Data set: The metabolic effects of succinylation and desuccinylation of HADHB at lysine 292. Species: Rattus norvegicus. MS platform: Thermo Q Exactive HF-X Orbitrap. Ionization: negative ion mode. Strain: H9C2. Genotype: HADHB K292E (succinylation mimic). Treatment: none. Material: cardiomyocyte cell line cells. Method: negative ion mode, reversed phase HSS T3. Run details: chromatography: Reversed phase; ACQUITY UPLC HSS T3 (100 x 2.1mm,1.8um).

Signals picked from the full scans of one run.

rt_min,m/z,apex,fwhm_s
0.85,658.5578,2.7e6,13
0.85,320.8587,2.5e6,5
0.85,540.6508,2.4e6,5
0.85,546.7274,2.2e6,4
0.85,296.8872,2.1e6,8
0.85,409.7164,2.1e6,7
0.85,760.4958,1.9e6,7
0.85,822.4554,1.9e6,7
0.85,414.7817,1.7e6,5
0.85,310.7970,1.5e6,10
0.85,161.0446,1.3e6,4
0.86,354.7992,4.1e6,10
0.86,573.6032,3.5e6,8
0.86,522.6833,3.1e6,13
0.86,798.4212,2.8e6,7
0.86,598.6084,2.6e6,13
0.86,523.6339,2.6e6,8
0.86,574.6074,2.5e6,13
0.86,639.5484,2.4e6,5
0.86,658.5487,2.2e6,6
0.86,378.7422,2.1e6,13
0.86,499.6754,1.9e6,6
0.86,814.3872,1.6e6,7
0.86,470.7478,1.2e6,6
0.87,530.6550,4.5e6,15
0.87,428.7047,4.0e6,13
0.87,96.9865,3.9e6,17
0.87,603.5839,3.6e6,13
0.87,488.6640,2.8e6,9
0.87,352.8477,2.7e6,13
0.87,400.7225,2.5e6,13
0.87,646.5771,2.4e6,5
0.87,610.5687,2.1e6,4
0.87,640.6002,1.8e6,8
0.87,266.8207,1.8e6,7
0.89,572.6096,3.4e6,13
0.89,818.4567,3.3e6,14
0.89,117.0179,3.1e6,8
0.89,575.5994,2.4e6,9
0.89,690.5187,2.3e6,5
